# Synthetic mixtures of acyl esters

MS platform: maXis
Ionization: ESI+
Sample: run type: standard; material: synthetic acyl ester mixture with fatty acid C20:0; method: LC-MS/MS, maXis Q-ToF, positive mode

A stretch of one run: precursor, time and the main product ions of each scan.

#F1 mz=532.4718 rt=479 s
532.470(100.0) 530.403(33.9)

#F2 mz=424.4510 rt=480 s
424.451(100.0) 368.390(10.4) 369.393(2.7) 312.324(1.6) 370.396(0.6)

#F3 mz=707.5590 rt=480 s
707.560(100.0) 395.255(28.7) 396.260(6.7) 705.536(2.4) 397.262(1.3)

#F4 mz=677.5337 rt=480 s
677.534(100.0) 489.389(4.9) 409.291(4.3) 437.319(3.8) 451.338(3.7) 405.302(3.5) 367.243(3.3) 475.371(3.2) 465.355(3.2) 461.361(3.1) 423.313(2.6) 503.407(2.4) 675.553(2.3) 369.290(2.2) 447.343(2.1) 479.375(1.9) 674.557(1.9) 237.106(1.8)

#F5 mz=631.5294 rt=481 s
631.527(100.0) 321.237(7.3) 629.473(1.9) 629.543(1.6)

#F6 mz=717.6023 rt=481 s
717.604(100.0) 369.280(22.2) 419.315(21.3) 370.285(8.9) 491.415(4.4) 337.253(4.0) 420.310(3.6) 319.247(3.5) 715.559(3.5) 199.147(3.1) 159.115(2.9) 505.420(2.8)

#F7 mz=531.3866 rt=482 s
531.386(100.0) 529.360(3.0) 529.422(2.6) 220.168(2.2)

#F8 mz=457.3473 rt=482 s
457.349(100.0) 195.096(4.8)

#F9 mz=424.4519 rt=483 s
424.452(100.0) 368.389(10.9) 369.392(3.3) 312.327(2.3) 313.327(0.6)

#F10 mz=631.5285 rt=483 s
631.528(100.0) 321.241(9.1) 181.082(6.2) 184.167(5.6) 327.228(4.8) 320.216(4.7) 595.480(4.7) 349.236(4.5)

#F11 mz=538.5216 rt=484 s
226.215(100.0) 244.226(30.3) 227.218(13.1) 228.220(4.5) 254.244(4.4) 212.196(4.1) 193.080(3.8) 156.144(3.4)

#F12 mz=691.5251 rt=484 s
691.515(100.0) 265.139(24.0) 379.206(18.9) 563.429(9.9) 449.364(7.5) 380.208(5.0) 251.123(4.9) 266.145(4.6) 267.152(3.1) 381.220(2.6) 437.324(2.4) 564.428(2.3) 424.309(2.3) 507.407(2.1) 423.296(1.9)

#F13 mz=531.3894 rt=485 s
531.388(100.0) 529.368(3.8)

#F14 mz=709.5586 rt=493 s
709.560(100.0) 397.256(60.6) 706.569(31.0) 398.261(13.9) 707.495(12.4) 707.571(11.6) 383.232(4.1) 494.391(3.2)

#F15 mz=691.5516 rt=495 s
691.550(100.0) 461.364(7.9) 419.308(6.1) 475.376(6.1) 437.322(4.8) 423.309(4.5) 517.421(3.5) 490.412(3.5) 503.399(3.5) 381.261(3.3) 465.368(3.1)

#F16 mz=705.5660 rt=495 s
705.564(100.0) 703.590(14.8) 451.338(12.1) 475.379(8.6) 493.388(6.7) 452.343(6.6) 393.224(5.6) 437.320(5.3)

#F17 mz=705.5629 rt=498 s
705.564(100.0) 451.345(15.4) 703.591(13.9) 507.404(9.5) 437.325(9.0) 452.339(6.4) 493.380(6.2) 703.536(5.9) 521.426(5.4)

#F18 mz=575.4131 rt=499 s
575.413(100.0) 572.502(13.2) 573.506(12.7) 249.144(5.1) 262.215(4.2)

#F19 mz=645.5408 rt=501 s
645.540(100.0) 309.279(15.9) 643.533(15.1) 327.227(11.3) 643.486(11.0) 321.235(9.8)

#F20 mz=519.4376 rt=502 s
517.372(100.0) 519.435(47.5)

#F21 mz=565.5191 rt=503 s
265.251(100.0) 357.276(53.9) 247.238(37.1) 562.407(33.0) 563.391(25.1) 266.252(20.3) 282.283(20.3) 167.144(17.0) 149.128(16.2) 283.259(15.0)

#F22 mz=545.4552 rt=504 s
545.404(100.0) 545.454(37.3)

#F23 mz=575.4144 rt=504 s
575.413(100.0) 573.395(4.3)

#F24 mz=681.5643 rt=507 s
681.567(100.0) 679.550(12.1) 678.485(6.2) 679.480(4.5)

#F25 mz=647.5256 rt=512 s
647.524(100.0) 645.542(43.8) 335.215(10.7) 477.389(5.3) 491.409(4.7) 506.428(4.7)

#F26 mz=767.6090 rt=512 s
767.614(100.0) 455.309(47.2) 456.317(18.0) 473.325(8.7) 457.313(4.1) 765.525(3.9) 474.322(3.2)

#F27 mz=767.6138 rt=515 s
455.314(100.0) 767.614(98.1) 456.312(21.7) 473.329(10.8) 457.319(7.4) 398.321(7.0) 765.535(5.8)

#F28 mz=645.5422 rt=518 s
645.541(100.0) 603.495(7.6)

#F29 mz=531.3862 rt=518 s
531.384(100.0) 529.367(5.3)

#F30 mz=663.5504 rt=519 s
663.551(100.0) 661.545(11.1) 352.355(7.8)

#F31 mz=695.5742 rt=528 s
695.581(100.0) 693.559(7.2) 693.476(6.1)

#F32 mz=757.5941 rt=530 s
757.594(100.0) 399.329(6.0) 411.325(3.6) 357.281(2.6) 713.400(1.6)

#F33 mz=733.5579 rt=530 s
733.558(100.0) 307.185(26.0) 421.257(24.8) 563.427(11.8) 308.187(5.1) 449.363(4.3) 564.429(4.3) 422.257(4.2) 251.124(3.4) 479.372(2.1) 731.623(1.9) 177.081(1.7) 252.126(1.6)

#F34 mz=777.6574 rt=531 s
777.657(100.0) 469.327(16.8) 411.326(10.0) 470.322(2.9) 337.248(2.4) 775.635(2.4) 429.339(2.1) 413.336(1.9) 465.284(1.8)

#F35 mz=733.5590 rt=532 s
733.559(100.0) 307.186(30.8) 421.255(22.0) 563.428(13.8) 308.193(6.1) 422.257(5.7) 449.362(5.3) 564.436(4.2) 251.126(3.7) 479.366(2.0) 465.353(1.5) 423.261(1.0)

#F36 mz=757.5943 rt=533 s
757.594(100.0) 411.323(6.4) 399.323(5.0) 357.282(3.6) 325.306(2.0) 755.634(1.7)

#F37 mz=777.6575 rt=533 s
777.656(100.0) 469.327(27.2) 411.322(10.1) 412.320(4.8) 487.333(2.6) 337.254(2.2) 455.301(2.0)

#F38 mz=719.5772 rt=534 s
719.578(100.0) 409.290(7.6) 465.347(5.8) 517.420(5.3) 716.586(5.1) 717.573(5.0)

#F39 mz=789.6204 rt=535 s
789.622(100.0) 787.664(3.4) 721.583(1.3)

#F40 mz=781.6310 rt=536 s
781.631(100.0) 469.328(83.7) 778.662(37.6) 470.332(16.2) 779.664(12.9) 487.338(8.1) 777.654(5.2) 488.344(4.7) 469.259(3.5) 455.316(2.5) 471.327(2.1)

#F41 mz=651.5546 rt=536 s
651.553(100.0) 649.445(13.6) 649.545(2.0)

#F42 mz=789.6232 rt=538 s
789.623(100.0) 787.682(1.5) 371.284(0.8) 787.593(0.7)

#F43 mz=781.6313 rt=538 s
781.630(100.0) 469.326(72.9) 778.663(23.6) 470.329(20.0) 779.656(11.2) 487.340(9.5) 777.658(6.2) 488.340(6.0) 471.335(3.0) 778.575(2.8) 455.315(2.8)

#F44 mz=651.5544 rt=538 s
651.552(100.0) 649.454(15.6) 352.356(5.0) 649.530(2.7)

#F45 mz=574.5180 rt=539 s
574.518(100.0) 325.298(8.1)

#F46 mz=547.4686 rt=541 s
547.471(100.0) 545.401(52.9)

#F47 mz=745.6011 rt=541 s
745.597(100.0) 575.501(2.7) 447.344(2.6)

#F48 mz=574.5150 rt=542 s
574.516(100.0) 573.479(13.1)

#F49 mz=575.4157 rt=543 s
575.413(100.0) 573.476(4.2)

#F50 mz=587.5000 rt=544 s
587.501(100.0) 545.445(3.3)

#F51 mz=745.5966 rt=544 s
745.596(100.0)

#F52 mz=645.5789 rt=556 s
645.579(100.0) 347.288(14.0) 603.530(3.3) 348.300(3.0) 604.530(2.5)

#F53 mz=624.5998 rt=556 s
265.251(100.0) 247.242(47.6) 283.262(44.6) 149.131(34.9) 163.146(21.0) 167.141(19.3) 181.157(16.9) 191.177(16.8) 622.032(16.3) 299.295(15.6) 153.123(15.5) 248.246(15.0) 195.173(13.8) 177.164(12.6) 209.187(12.2) 199.168(9.9) 266.255(9.2) 185.151(8.5)

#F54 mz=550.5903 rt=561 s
550.591(100.0) 298.308(9.3) 547.377(4.9)

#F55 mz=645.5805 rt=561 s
645.579(100.0) 347.291(11.6) 348.291(4.2) 603.536(1.8)

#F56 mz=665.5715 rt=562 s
665.569(100.0) 663.461(22.3)

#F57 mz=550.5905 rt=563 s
550.592(100.0) 298.315(5.5)

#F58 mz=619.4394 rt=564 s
619.441(100.0) 265.249(37.3) 247.240(31.2) 283.260(15.3) 153.126(14.9) 181.156(14.4) 167.141(14.3) 163.148(11.0) 149.130(10.7) 191.172(7.5) 213.179(6.5) 617.426(6.0) 177.166(5.6)

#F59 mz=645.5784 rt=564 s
645.579(100.0) 347.289(10.2) 348.293(3.1) 603.527(2.5)

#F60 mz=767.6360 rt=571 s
767.639(100.0) 765.620(12.6) 455.317(5.3) 765.556(4.3) 765.508(4.1)

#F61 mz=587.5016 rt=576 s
587.502(100.0) 305.247(2.3)

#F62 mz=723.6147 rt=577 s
723.611(100.0) 721.591(5.9) 721.510(4.6) 428.392(2.7) 197.080(2.3) 720.509(2.2)

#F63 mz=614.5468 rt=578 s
614.552(100.0) 302.244(44.8) 329.301(10.4) 303.251(9.2) 612.500(6.4) 611.516(6.1)

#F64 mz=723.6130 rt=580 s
723.611(100.0) 721.507(4.2) 721.589(3.2) 428.387(2.3)

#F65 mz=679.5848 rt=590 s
679.586(100.0) 676.558(6.6) 677.480(2.8) 677.562(1.8)

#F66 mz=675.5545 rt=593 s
675.557(100.0) 363.250(17.5) 477.390(7.8) 364.259(6.2) 672.596(3.2)

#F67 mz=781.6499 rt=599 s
781.654(100.0) 779.637(16.4)

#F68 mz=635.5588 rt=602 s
635.558(100.0) 633.455(20.2) 327.228(15.5) 357.275(13.1)

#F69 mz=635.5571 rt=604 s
635.559(100.0) 633.458(12.4) 327.224(5.2)

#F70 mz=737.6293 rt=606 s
737.630(100.0) 737.501(7.2)

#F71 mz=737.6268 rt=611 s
737.627(100.0) 735.617(2.8)

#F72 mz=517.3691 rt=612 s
517.372(100.0) 515.353(11.2)

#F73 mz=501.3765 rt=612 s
501.376(100.0) 499.361(13.0)

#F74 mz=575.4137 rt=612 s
575.413(100.0) 573.413(6.3)
